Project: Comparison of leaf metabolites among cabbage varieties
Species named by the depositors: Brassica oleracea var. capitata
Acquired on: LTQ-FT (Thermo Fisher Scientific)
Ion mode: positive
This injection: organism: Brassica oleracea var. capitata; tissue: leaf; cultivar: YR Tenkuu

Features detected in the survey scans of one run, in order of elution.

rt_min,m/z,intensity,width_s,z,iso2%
8.17,402.087,2.4e4,29,-,-
8.17,294.264,1.1e4,27,-,-
8.17,907.429,8.0e3,14,-,-
8.17,234.060,6.9e3,16,-,-
8.17,610.304,6.2e3,18,-,-
8.21,223.510,7.8e3,27,-,-
8.21,143.118,7.0e3,16,-,-
8.24,438.980,2.9e4,38,-,-
8.24,249.206,2.1e4,16,-,-
8.24,619.043,1.9e4,35,-,-
8.24,437.967,9.3e3,21,-,-
8.24,171.113,6.0e3,13,-,-
8.24,810.953,5.5e3,29,-,-
8.27,409.019,3.1e4,25,-,-
8.32,906.427,1.7e4,61,-,-
8.32,224.185,8.7e3,12,-,-
8.32,391.283,8.5e3,12,-,-
8.38,249.202,5.9e3,16,-,-
8.42,906.929,1.4e4,29,-,-
8.45,223.511,7.9e3,73,-,-
8.45,811.438,6.8e3,11,-,-
8.48,159.113,2.6e4,31,-,-
8.48,230.990,1.6e4,16,-,-
8.48,382.029,1.3e4,126,-,-
8.48,329.006,1.1e4,39,-,-
8.51,540.611,3.2e4,71,-,-
8.51,310.113,1.3e4,43,-,-
8.51,1218.776,9.9e3,18,-,-
8.56,308.091,1.5e4,29,-,-
8.56,391.284,9.7e3,21,-,-
8.59,236.184,2.7e4,15,-,-
8.59,249.206,2.2e4,38,-,-
8.59,380.038,9.5e3,15,-,-
8.62,224.185,1.2e4,23,-,-
8.62,143.117,7.5e3,21,-,-
8.62,366.285,6.6e3,27,-,-
8.62,609.233,6.4e3,8,-,-
8.66,378.043,1.1e4,34,-,-
8.69,610.210,1.2e4,51,-,-
8.69,539.632,8.8e3,17,-,-
8.69,1118.764,6.9e3,22,-,-
8.72,223.507,8.7e3,36,-,-
8.72,380.041,6.6e3,37,-,-
8.72,610.305,4.5e3,13,-,-
8.77,381.035,1.7e4,51,-,-
8.77,441.066,1.2e4,34,-,-
8.77,198.185,1.1e4,40,-,-
8.80,195.087,1.4e4,59,-,-
8.83,469.353,1.7e4,26,-,-
8.87,641.270,1.1e4,50,-,-
8.94,308.091,2.7e4,24,-,-
8.99,329.006,6.5e3,11,-,-
9.02,294.263,9.1e3,28,-,-
9.02,143.118,8.1e3,20,-,-
9.05,171.076,1.0e4,15,-,-
9.05,171.113,1.0e4,22,-,-
9.05,812.418,9.0e3,15,-,-
9.05,409.019,5.5e3,13,-,-
9.09,541.280,1.1e4,33,-,-
9.09,224.185,9.9e3,13,-,-
9.12,551.852,1.5e4,84,-,-
9.12,391.284,1.3e4,34,-,-
9.15,1102.620,6.9e3,66,-,-
9.20,215.849,9.1e3,26,-,-
9.20,294.263,8.4e3,35,-,-
9.24,266.232,3.6e4,37,-,-
9.24,1147.756,1.2e4,28,-,-
9.24,359.749,1.0e4,35,-,-
9.27,1124.677,1.1e4,36,-,-
9.31,609.233,4.3e3,33,-,-
9.34,249.206,1.9e4,18,-,-
9.34,259.092,1.6e4,31,-,-
9.34,224.185,9.2e3,24,-,-
9.34,143.118,6.2e3,21,-,-
9.37,236.184,2.8e4,67,-,-
9.37,171.076,2.2e4,13,-,-
9.42,381.035,1.5e4,39,-,-
9.46,1120.727,2.1e4,277,-,-
9.46,1139.650,8.7e3,17,-,-
9.49,539.620,1.3e4,48,-,-
9.52,210.061,1.5e4,16,-,-
9.52,249.206,1.4e4,13,-,-
9.52,539.611,1.1e4,18,-,-
9.56,541.280,1.1e4,30,-,-
9.59,539.628,1.1e4,41,-,-
9.59,215.850,8.0e3,35,-,-
9.64,811.902,9.6e3,87,-,-
9.64,359.745,8.0e3,22,-,-
9.64,810.453,8.0e3,48,-,-
9.64,611.265,5.4e3,39,-,-
9.67,470.356,1.3e4,63,-,-
9.67,224.185,1.1e4,21,-,-
9.67,469.347,6.2e3,26,-,-
9.67,610.295,5.6e3,21,-,-
9.71,469.353,2.4e4,63,-,-
9.71,612.207,2.0e4,49,-,-
9.71,195.087,1.3e4,24,-,-
9.71,753.065,8.9e3,24,-,-
9.78,810.436,1.0e4,117,1,-
9.81,540.612,2.5e4,58,-,-
9.81,269.813,8.9e3,11,-,-
9.81,207.159,6.1e3,17,-,-
9.86,380.036,6.5e3,28,-,-
9.90,811.919,2.5e4,112,-,-
9.90,379.029,7.3e3,22,-,-
9.93,1146.752,1.7e4,45,-,-
9.93,359.751,1.0e4,39,-,-
9.93,282.279,7.7e3,11,-,-
10.00,1123.676,1.5e4,53,1,-
10.00,551.852,1.2e4,25,-,-
10.03,818.913,1.1e4,67,-,-
10.05,171.076,1.8e4,23,-,-
10.05,198.185,1.1e4,43,-,-
10.05,551.332,5.1e3,21,-,-
10.05,810.452,4.7e3,24,-,-
10.10,236.184,2.7e4,21,-,-
10.10,309.997,8.1e3,37,-,-
10.13,409.017,3.2e4,5,-,-
10.13,249.206,1.8e4,74,-,-
10.13,1119.651,6.8e3,18,-,-
10.13,172.133,4.6e3,21,-,-
10.16,308.000,1.0e4,59,-,-
10.19,906.427,1.9e4,24,1,-
10.19,234.060,1.7e4,11,-,-
10.19,162.076,1.2e4,7,-,-
10.19,438.968,1.1e4,17,-,-
10.22,210.058,3.2e4,15,-,-
10.22,631.007,2.3e4,11,-,-
10.22,322.077,1.9e4,11,-,-
10.22,599.056,1.1e4,15,-,-
10.22,329.006,9.3e3,10,-,-
10.22,619.056,8.6e3,7,-,-
10.22,1102.625,7.3e3,45,-,-
10.25,236.184,2.7e4,17,-,-
10.25,210.062,2.3e4,17,-,-
10.25,601.045,2.0e4,11,-,-
10.25,230.990,1.7e4,13,-,-
10.25,381.035,1.7e4,17,-,-
10.25,437.960,1.4e4,15,-,-
10.25,437.968,1.4e4,15,-,-
10.25,409.008,1.2e4,13,-,-
10.25,801.306,1.2e4,6,-,-
10.25,402.077,9.1e3,11,-,-
10.25,193.034,8.3e3,15,-,-
10.25,402.092,5.0e3,10,-,-
10.27,234.061,2.0e4,11,-,-
10.27,385.061,1.1e4,10,-,-
10.27,324.207,1.1e4,26,-,-
10.27,230.986,5.0e3,11,-,-
10.32,195.087,1.5e4,27,-,-
10.32,437.979,5.1e3,11,-,-
10.35,235.183,1.7e4,8,-,-
10.35,329.006,1.2e4,8,-,-
10.35,610.306,6.4e3,11,-,-
10.35,1102.739,4.1e3,11,-,-
10.38,266.232,2.9e4,7,-,-
10.38,382.029,1.2e4,48,-,-
10.38,198.185,8.2e3,12,-,-
10.38,380.039,8.0e3,36,-,-
10.41,379.029,7.7e3,89,-,-
10.41,811.876,5.6e3,13,-,-
10.44,540.946,2.5e4,92,-,-
10.44,641.269,9.4e3,54,-,-
10.44,236.186,5.1e3,41,-,-
10.47,818.411,1.4e4,36,-,-
10.47,224.185,9.8e3,16,-,-
10.47,359.750,9.4e3,17,-,-
10.59,551.351,1.9e4,22,2,-
10.62,266.232,3.1e4,76,-,-
10.62,469.353,2.5e4,15,-,-
10.62,224.185,8.5e3,16,-,-
10.62,810.452,4.6e3,21,-,-
10.66,235.182,2.2e4,6,-,-
10.69,332.132,1.3e4,22,-,-
10.69,332.126,1.1e4,16,-,-
10.69,834.407,5.9e3,18,-,-
10.72,171.076,3.1e4,10,-,-
10.72,195.087,1.2e4,12,-,-
10.75,381.035,1.5e4,48,-,-
10.75,818.912,1.0e4,21,-,-
10.80,198.185,1.1e4,44,-,-
10.80,540.602,5.3e3,14,-,-
10.83,259.091,3.6e4,19,-,-
10.83,171.074,1.5e4,15,-,-
10.83,633.073,1.2e4,10,-,-
10.83,312.027,8.2e3,10,-,-
10.86,259.088,1.9e4,12,-,-
10.86,171.077,1.3e4,13,-,-
10.89,236.184,3.2e4,59,-,-
10.89,811.918,2.5e4,86,-,-
10.89,294.264,8.7e3,25,-,-
10.93,324.207,1.2e4,54,-,-
10.93,610.295,1.0e4,63,-,-
10.93,1139.650,8.0e3,50,-,-
10.93,1118.765,5.2e3,21,-,-
10.97,470.356,1.3e4,43,-,-
10.97,1147.755,1.2e4,61,-,-
11.01,611.214,5.5e3,22,-,-
11.04,207.159,5.3e3,28,-,-
11.08,818.913,1.0e4,27,-,-
11.08,274.006,8.1e3,22,-,-
11.11,381.035,1.3e4,11,-,-
11.11,198.184,8.0e3,11,-,-
11.15,182.081,1.0e4,15,-,-
11.20,223.108,9.4e3,13,-,-
11.23,334.149,1.7e4,13,-,-
11.23,223.505,8.4e3,21,-,-
11.23,143.118,6.1e3,20,-,-
11.27,613.158,2.3e4,20,-,-
11.27,307.081,1.5e4,22,-,-
11.27,1102.622,6.6e3,35,-,-
11.30,551.351,2.0e4,43,-,-
11.30,182.081,1.3e4,15,-,-
11.30,195.087,1.2e4,34,-,-
11.30,307.077,8.3e3,15,-,-
11.30,308.269,7.4e3,15,-,-
11.30,609.233,5.7e3,33,-,-
11.33,1124.680,1.2e4,17,-,-
11.37,381.035,1.4e4,17,-,-
11.42,469.353,3.4e4,59,1,-
11.45,539.627,1.1e4,33,-,-
11.45,1140.655,6.1e3,13,-,-
11.45,210.061,5.9e3,17,-,-
11.49,610.210,1.2e4,50,-,-
11.49,223.501,8.7e3,40,-,-
11.49,268.061,7.5e3,11,-,-
11.49,223.104,6.0e3,24,-,-
11.52,612.207,2.1e4,23,-,-
11.52,249.206,1.9e4,23,-,-
11.52,198.185,9.4e3,13,-,-
11.52,469.340,8.6e3,45,-,-
11.52,1104.704,7.6e3,31,-,-
11.52,812.413,7.5e3,15,-,-
11.52,611.264,6.5e3,31,-,-
11.55,223.108,1.3e4,24,-,-
11.55,308.000,9.3e3,42,-,-
11.55,755.062,8.8e3,9,-,-
11.55,224.011,6.1e3,31,-,-
11.59,382.029,1.4e4,46,-,-
11.67,236.184,2.8e4,35,-,-
11.67,182.079,6.5e3,37,-,-
11.70,182.081,3.2e4,31,-,-
11.70,380.300,2.0e4,13,-,-
11.70,551.852,1.4e4,24,-,-
11.74,173.126,2.2e4,16,-,-
11.74,223.108,2.1e4,17,-,-
11.74,132.102,1.6e4,11,-,-
11.74,173.129,1.6e4,13,-,-
11.74,1232.790,1.6e4,16,-,-
11.74,1139.650,1.1e4,15,-,-
11.77,625.274,1.9e4,24,-,-
11.80,1123.675,1.9e4,45,-,-
11.80,224.185,1.2e4,68,-,-
11.85,249.206,1.6e4,24,-,-
11.89,195.087,1.6e4,13,-,-
11.92,540.945,2.9e4,34,-,-
11.92,610.210,1.6e4,17,-,-
11.96,1146.752,1.9e4,13,-,-
11.96,382.029,1.1e4,11,-,-
12.02,380.300,2.0e4,9,-,-
12.02,378.044,1.3e4,35,-,-
12.07,132.101,3.0e4,10,-,-
12.07,1101.618,1.7e4,30,-,-
12.10,132.101,3.4e4,12,-,-
12.12,1233.793,3.4e4,19,-,-
12.15,610.273,2.1e4,109,-,-
12.21,313.115,3.0e4,8,-,-
12.21,223.104,2.5e4,8,-,-
12.28,1124.680,1.5e4,12,-,-
12.31,1120.727,1.4e4,21,-,-
12.34,1146.751,2.6e4,8,-,-
12.34,540.946,2.5e4,12,-,-
12.38,266.232,2.5e4,25,-,-
12.41,469.353,3.2e4,21,-,-
12.47,381.035,1.6e4,72,-,-
12.52,1495.795,3.5e4,15,-,-
12.52,132.101,2.1e4,11,-,-
12.52,253.128,2.0e4,12,-,-
12.54,338.253,2.2e4,10,-,-
12.57,270.154,2.8e4,21,-,-
12.57,223.499,1.4e4,17,-,-
12.67,612.208,3.2e4,16,-,-
12.67,470.356,2.3e4,25,-,-
12.67,610.211,1.9e4,45,-,-
12.67,249.206,1.6e4,16,-,-
12.70,1119.639,7.8e3,9,-,-
12.75,1146.752,2.5e4,108,-,-
12.78,236.184,3.4e4,19,-,-
12.78,253.126,2.8e4,11,-,-
12.78,253.124,1.7e4,11,-,-
12.81,195.087,1.3e4,15,-,-
12.81,1140.653,1.2e4,40,-,-
12.84,308.269,1.1e4,29,-,-
12.88,266.232,2.8e4,8,-,-
12.91,342.139,2.0e4,13,-,-
12.91,224.185,1.6e4,28,-,-
12.91,268.061,1.3e4,18,-,-
12.94,342.133,1.4e4,9,-,-
12.94,391.284,1.0e4,26,-,-
13.00,781.260,3.8e4,9,-,-
13.00,798.287,3.5e4,7,-,-
13.03,1148.759,1.0e4,19,-,-
13.03,359.751,1.0e4,31,-,-
13.07,236.184,3.4e4,11,-,-
13.07,285.039,1.8e4,11,-,-
13.07,381.035,1.5e4,36,-,-
13.07,198.185,1.1e4,28,-,-
13.10,249.206,1.6e4,23,-,-
13.10,143.118,6.5e3,27,-,-
13.14,224.185,1.0e4,25,-,-
13.14,224.011,9.1e3,26,-,-
13.14,1119.647,8.2e3,95,-,-
13.17,171.076,5.1e3,27,-,-
13.22,818.412,1.5e4,48,-,-
13.22,309.997,8.9e3,40,-,-
13.22,812.419,8.9e3,67,-,-
13.22,469.339,7.0e3,72,-,-
13.22,223.495,6.1e3,40,-,-
13.26,541.281,1.9e4,23,-,-
13.26,249.206,1.5e4,19,-,-
13.26,610.296,1.1e4,16,-,-
13.26,614.205,6.3e3,22,-,-
13.26,640.286,4.3e3,14,-,-
13.29,539.624,1.2e4,21,-,-
13.29,222.037,5.5e3,27,-,-
13.33,668.239,1.1e4,17,-,-
13.33,224.011,7.7e3,25,-,-
13.33,378.017,5.1e3,14,-,-
13.36,489.160,2.1e4,9,-,-
13.36,173.128,1.2e4,17,-,-
13.36,294.264,9.6e3,14,-,-
13.36,359.743,9.5e3,17,-,-
13.40,308.269,1.1e4,59,-,-
13.40,195.087,1.0e4,27,-,-
13.40,379.044,5.9e3,22,-,-
13.45,470.356,2.2e4,40,-,-
13.45,268.061,1.3e4,25,-,-
13.45,309.997,7.9e3,15,-,-
13.48,326.142,1.8e4,20,-,-
13.48,308.000,9.1e3,42,-,-
13.48,611.214,6.2e3,27,-,-
13.52,198.185,1.1e4,42,-,-
13.55,489.160,2.4e4,15,1,-
13.55,471.149,2.2e4,10,-,-
13.55,506.186,1.4e4,16,-,-
13.55,199.029,5.7e3,17,-,-
13.58,324.207,8.1e3,27,-,-
13.62,320.133,1.1e4,9,-,-
13.62,195.087,8.7e3,20,-,-
13.62,810.452,6.7e3,62,-,-
13.62,235.174,3.4e3,29,-,-
13.67,541.280,1.5e4,26,-,-
13.67,469.348,9.9e3,18,-,-
13.67,380.038,9.4e3,17,-,-
13.67,143.118,5.0e3,22,-,-
13.70,266.232,3.5e4,94,-,-
13.70,360.132,1.7e4,13,-,-
13.70,1121.729,8.2e3,47,-,-
13.70,266.228,6.0e3,100,-,-
13.73,644.265,3.1e4,8,-,-
13.73,382.029,1.6e4,44,-,-
13.73,1139.651,1.4e4,40,1,-
13.73,324.206,9.3e3,19,-,-
13.73,811.875,7.6e3,34,-,-
13.77,337.160,1.6e4,17,-,-
13.77,223.495,7.6e3,35,-,-
13.77,378.018,3.5e3,15,-,-
13.80,320.134,2.8e4,15,-,-
13.80,224.185,1.3e4,38,-,-
13.80,610.305,7.7e3,65,-,-
13.83,551.351,2.3e4,93,-,-
13.83,381.035,1.9e4,36,-,-
13.83,268.061,1.2e4,42,-,-
13.83,369.129,8.6e3,11,-,-
13.83,1119.767,4.5e3,40,-,-
13.89,1148.759,9.0e3,36,-,-
13.89,612.289,7.9e3,62,-,-
13.92,508.148,3.6e4,9,-,-
13.95,382.029,1.4e4,49,-,-
13.95,310.077,1.1e4,8,-,-
13.95,308.000,9.9e3,31,-,-
13.95,613.211,5.9e3,16,-,-
13.99,328.088,2.1e4,14,-,-
13.99,1147.755,1.9e4,42,-,-
13.99,377.032,9.7e3,42,-,-
13.99,143.118,6.3e3,16,-,-
14.02,224.185,1.2e4,42,-,-
14.06,267.097,1.7e4,7,-,-
14.06,143.118,8.5e3,16,-,-
14.11,539.622,1.1e4,49,-,-
14.11,269.810,8.7e3,16,-,-
14.11,198.185,8.6e3,9,-,-
14.11,207.159,7.2e3,9,-,-
14.11,609.235,6.1e3,82,-,-
14.14,519.170,1.8e4,27,-,-
14.14,310.077,1.8e4,9,-,-
14.14,541.281,1.4e4,44,-,-
14.14,359.749,1.0e4,36,-,-
14.14,236.180,8.2e3,163,-,-
14.14,540.927,3.7e3,31,-,-
